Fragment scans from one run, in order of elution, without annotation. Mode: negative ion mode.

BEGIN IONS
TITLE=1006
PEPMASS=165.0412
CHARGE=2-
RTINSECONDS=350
165.041 100
108.019 15
80.964 14
126.030 6
121.065 4
119.050 3
122.035 2
149.009 2
65.997 1
77.056 1
END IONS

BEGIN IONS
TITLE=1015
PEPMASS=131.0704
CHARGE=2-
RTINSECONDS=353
131.071 100
85.065 77
71.049 31
113.060 9
57.033 8
87.080 7
129.054 6
77.089 2
80.551 2
107.889 2
END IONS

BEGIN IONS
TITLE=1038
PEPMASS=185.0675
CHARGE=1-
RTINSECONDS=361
142.062 100
125.035 22
98.011 16
113.035 13
59.024 3
112.027 3
185.065 2
END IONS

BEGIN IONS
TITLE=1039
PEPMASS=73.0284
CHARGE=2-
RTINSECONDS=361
73.028 100
86.365 1
83.700 1
END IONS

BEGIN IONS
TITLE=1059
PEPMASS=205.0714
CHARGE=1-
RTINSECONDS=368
131.034 100
205.072 90
147.029 45
87.008 40
57.033 16
127.039 12
87.044 10
187.062 10
85.028 7
73.028 6
END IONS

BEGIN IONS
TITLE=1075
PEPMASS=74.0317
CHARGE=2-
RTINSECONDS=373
74.032 100
70.698 1
END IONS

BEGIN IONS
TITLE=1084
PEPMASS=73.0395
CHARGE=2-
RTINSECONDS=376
73.028 100
END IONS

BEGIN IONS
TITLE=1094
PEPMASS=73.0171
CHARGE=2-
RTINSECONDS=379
73.029 100
END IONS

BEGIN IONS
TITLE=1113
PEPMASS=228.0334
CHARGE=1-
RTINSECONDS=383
150.055 100
184.044 94
156.048 76
228.034 33
138.055 28
122.060 25
126.055 16
151.064 13
125.029 9
86.990 7
END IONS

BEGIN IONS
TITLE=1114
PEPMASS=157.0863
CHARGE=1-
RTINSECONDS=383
157.087 100
133.944 1
107.878 1
77.941 1
END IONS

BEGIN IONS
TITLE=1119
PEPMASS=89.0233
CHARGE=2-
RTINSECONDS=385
89.023 100
77.191 3
86.367 2
80.659 2
70.699 2
71.012 2
77.196 2
74.030 2
73.942 2
58.938 2
END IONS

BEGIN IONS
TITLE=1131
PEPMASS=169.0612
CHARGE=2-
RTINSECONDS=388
169.062 100
151.051 55
123.056 53
72.992 13
93.045 3
81.045 3
125.060 2
END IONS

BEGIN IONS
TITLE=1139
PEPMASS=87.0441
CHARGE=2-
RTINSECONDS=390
87.044 100
76.627 2
83.609 2
79.936 2
83.725 2
76.499 2
64.420 2
83.713 2
96.231 2
83.647 2
END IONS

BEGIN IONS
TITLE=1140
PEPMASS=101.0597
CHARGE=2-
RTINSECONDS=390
101.060 100
56.994 15
60.992 10
91.621 3
112.126 3
59.013 2
67.880 2
73.066 2
67.212 2
68.251 2
END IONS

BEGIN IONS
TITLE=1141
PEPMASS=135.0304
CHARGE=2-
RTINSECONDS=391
135.031 100
108.019 6
65.013 4
92.024 2
77.051 1
END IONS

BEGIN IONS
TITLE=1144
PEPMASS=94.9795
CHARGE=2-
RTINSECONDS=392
76.969 100
94.980 43
END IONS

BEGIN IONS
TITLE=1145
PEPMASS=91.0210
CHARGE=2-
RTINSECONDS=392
74.990 100
93.000 64
91.021 17
59.966 10
75.961 4
59.013 2
END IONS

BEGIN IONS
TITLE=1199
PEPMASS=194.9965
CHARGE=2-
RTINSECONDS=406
194.997 100
80.964 99
79.956 4
END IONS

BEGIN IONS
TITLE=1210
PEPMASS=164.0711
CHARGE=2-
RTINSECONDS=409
164.071 100
147.045 96
72.008 23
106.027 4
120.044 2
END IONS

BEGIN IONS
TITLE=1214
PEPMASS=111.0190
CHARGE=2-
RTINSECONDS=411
111.019 100
107.881 3
92.542 3
64.417 3
121.791 3
86.366 3
84.325 3
70.815 3
76.968 2
84.300 2
END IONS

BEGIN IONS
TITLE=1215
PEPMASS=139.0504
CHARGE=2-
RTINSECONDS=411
156.152 100
133.875 98
107.880 97
77.188 95
139.050 87
84.589 86
102.162 82
77.942 77
81.045 77
96.224 75
END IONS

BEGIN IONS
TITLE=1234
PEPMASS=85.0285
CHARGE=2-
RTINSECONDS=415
55.018 100
85.028 71
57.033 67
77.318 17
77.272 16
77.313 15
77.379 15
58.934 14
92.582 14
74.063 14
END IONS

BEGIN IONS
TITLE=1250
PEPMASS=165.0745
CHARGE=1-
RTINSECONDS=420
165.075 100
148.048 100
91.039 31
72.008 20
59.013 10
89.023 5
73.011 5
147.044 4
149.008 3
END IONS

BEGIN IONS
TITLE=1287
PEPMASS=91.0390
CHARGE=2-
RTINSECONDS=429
74.990 100
93.000 74
59.013 44
59.966 11
75.961 6
72.992 3
58.005 3
89.023 3
END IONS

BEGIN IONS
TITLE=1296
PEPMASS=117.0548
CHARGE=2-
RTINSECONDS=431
71.049 100
117.055 74
99.044 11
133.964 5
96.227 4
77.088 4
84.278 3
115.039 3
107.880 3
89.681 3
END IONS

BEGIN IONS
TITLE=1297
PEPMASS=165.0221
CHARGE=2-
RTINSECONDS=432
165.021 100
148.048 80
101.023 63
91.039 48
72.992 37
149.999 33
77.006 21
59.013 16
72.008 16
89.024 10
END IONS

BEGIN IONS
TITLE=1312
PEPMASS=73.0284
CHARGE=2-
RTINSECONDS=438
73.029 100
70.856 1
77.155 1
84.303 1
END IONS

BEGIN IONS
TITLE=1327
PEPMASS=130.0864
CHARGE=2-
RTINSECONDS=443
130.087 100
77.938 1
134.009 1
96.221 1
END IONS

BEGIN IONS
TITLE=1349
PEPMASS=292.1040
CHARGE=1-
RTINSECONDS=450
89.023 100
142.050 19
83.013 8
202.072 2
58.029 2
END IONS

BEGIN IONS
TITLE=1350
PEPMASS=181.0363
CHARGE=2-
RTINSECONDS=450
181.036 100
110.035 8
166.013 7
156.041 4
138.030 4
123.007 4
77.937 1
96.219 1
156.476 1
87.560 1
END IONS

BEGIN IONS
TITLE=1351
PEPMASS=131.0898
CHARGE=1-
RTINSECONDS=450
131.090 100
85.065 3
77.026 2
77.030 2
87.022 1
68.044 1
61.920 1
END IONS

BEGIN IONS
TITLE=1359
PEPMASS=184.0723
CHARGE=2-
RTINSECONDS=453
140.082 100
184.075 12
125.059 5
94.029 5
124.040 5
110.035 4
122.024 2
END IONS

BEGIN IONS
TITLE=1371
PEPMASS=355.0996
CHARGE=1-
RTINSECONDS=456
89.023 100
292.105 36
61.987 28
142.050 23
202.072 9
83.013 7
END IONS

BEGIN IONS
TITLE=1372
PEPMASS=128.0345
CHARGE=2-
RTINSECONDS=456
128.035 100
70.932 2
133.925 2
101.591 2
80.658 1
70.907 1
84.366 1
102.185 1
77.941 1
84.448 1
END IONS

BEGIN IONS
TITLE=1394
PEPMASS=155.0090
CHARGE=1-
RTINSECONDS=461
111.019 100
155.009 3
END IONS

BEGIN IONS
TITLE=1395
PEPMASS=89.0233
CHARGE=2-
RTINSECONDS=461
89.023 100
71.013 4
59.013 2
87.008 2
70.700 1
64.417 1
96.225 1
58.937 1
51.008 1
83.518 1
END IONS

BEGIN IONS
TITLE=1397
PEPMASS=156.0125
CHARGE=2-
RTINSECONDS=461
112.023 100
111.019 28
156.013 4
END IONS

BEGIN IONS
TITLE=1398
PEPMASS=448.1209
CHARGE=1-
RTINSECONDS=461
155.009 100
111.019 65
END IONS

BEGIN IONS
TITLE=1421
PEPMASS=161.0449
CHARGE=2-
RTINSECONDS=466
161.045 100
93.045 24
57.034 7
95.061 7
71.013 6
143.034 5
59.013 5
69.033 4
97.028 4
87.007 4
END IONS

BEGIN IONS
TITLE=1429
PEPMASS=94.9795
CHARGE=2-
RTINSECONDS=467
76.969 100
94.980 40
80.037 7
END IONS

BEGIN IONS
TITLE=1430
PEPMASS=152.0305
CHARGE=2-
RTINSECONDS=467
96.959 100
245.049 23
59.013 23
79.956 12
95.952 3
END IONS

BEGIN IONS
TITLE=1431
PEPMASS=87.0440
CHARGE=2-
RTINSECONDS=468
87.044 100
83.653 6
96.224 5
83.593 4
79.916 4
76.536 4
91.741 4
76.453 3
83.714 3
83.581 3
END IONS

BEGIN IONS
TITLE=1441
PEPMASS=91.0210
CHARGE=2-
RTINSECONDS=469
74.990 100
93.000 74
91.021 19
59.966 10
59.013 10
75.961 4
END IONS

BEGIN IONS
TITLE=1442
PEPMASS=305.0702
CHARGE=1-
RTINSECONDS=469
305.070 100
96.959 49
225.113 17
59.013 9
79.956 3
END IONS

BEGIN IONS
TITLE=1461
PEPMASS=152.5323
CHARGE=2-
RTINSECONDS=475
96.959 100
59.013 30
246.052 26
98.955 26
79.956 16
97.958 9
247.044 8
245.049 6
60.016 4
98.963 4
END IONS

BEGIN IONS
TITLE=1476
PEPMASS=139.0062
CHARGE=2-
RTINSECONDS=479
139.006 100
79.956 53
95.060 24
80.964 10
121.040 9
80.037 9
136.991 1
END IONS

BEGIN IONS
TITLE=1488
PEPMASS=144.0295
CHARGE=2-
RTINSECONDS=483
82.029 100
126.019 71
86.356 6
133.879 5
70.690 5
156.162 4
96.218 4
72.044 4
88.404 4
88.340 4
END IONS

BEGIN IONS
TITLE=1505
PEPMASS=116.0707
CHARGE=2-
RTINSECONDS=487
116.071 100
80.268 5
76.794 5
83.959 4
76.825 4
83.930 4
58.935 4
92.143 4
73.560 3
83.965 3
END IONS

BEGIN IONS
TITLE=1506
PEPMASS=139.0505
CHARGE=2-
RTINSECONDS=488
79.956 100
80.964 17
95.061 7
139.049 6
121.040 3
80.037 3
END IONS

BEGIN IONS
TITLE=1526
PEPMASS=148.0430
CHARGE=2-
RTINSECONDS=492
148.043 100
100.039 40
83.947 12
76.806 10
134.295 8
73.588 8
96.226 8
107.874 8
121.786 8
83.888 7
END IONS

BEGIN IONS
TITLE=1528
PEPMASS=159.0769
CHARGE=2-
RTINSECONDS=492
159.077 100
88.039 41
115.086 28
115.075 12
87.055 5
116.070 3
98.060 3
107.882 1
79.971 1
72.044 1
END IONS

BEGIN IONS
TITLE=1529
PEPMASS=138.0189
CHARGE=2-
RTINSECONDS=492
94.029 100
138.019 15
133.744 2
156.004 2
END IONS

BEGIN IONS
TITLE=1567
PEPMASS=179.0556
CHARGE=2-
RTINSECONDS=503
179.056 100
89.023 26
75.008 17
161.045 14
73.028 11
59.013 7
71.013 5
133.050 3
99.044 2
87.007 2
END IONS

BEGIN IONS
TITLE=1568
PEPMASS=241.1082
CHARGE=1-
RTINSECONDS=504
241.108 100
181.087 47
59.013 13
179.108 4
83.049 4
223.098 3
135.080 2
109.065 1
197.118 1
END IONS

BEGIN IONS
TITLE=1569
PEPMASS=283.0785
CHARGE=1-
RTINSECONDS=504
61.987 100
END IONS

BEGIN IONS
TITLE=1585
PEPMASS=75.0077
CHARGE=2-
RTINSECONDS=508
75.008 100
72.992 5
59.966 2
93.000 2
79.957 1
77.943 1
83.699 1
END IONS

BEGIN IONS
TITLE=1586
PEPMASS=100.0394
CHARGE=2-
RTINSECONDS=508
100.039 100
107.878 37
83.641 36
58.938 35
79.965 35
77.943 33
76.584 32
83.667 32
54.129 30
76.511 29
END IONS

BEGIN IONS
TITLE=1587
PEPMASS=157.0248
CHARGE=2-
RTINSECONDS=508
113.035 100
70.029 26
157.026 18
114.019 14
85.029 11
87.008 10
99.044 9
72.992 4
71.013 4
END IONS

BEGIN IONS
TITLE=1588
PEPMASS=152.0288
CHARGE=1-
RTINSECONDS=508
152.030 100
109.023 19
108.020 6
96.959 4
109.016 3
108.044 2
79.956 2
127.033 1
59.013 1
79.977 1
END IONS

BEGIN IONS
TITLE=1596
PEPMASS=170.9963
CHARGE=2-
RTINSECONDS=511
170.996 100
96.959 54
127.076 17
59.013 4
100.039 3
79.956 2
END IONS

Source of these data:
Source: Homo sapiens
Instrument: Thermo Q Exactive HF hybrid Orbitrap
Material: feces
Clinical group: peanut allergic
Run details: chromatography: HILIC; SeQuant ZIC-pHILIC (150 x 2.1 mm,5um); allergic infant: Allergic 8 yrs
Project: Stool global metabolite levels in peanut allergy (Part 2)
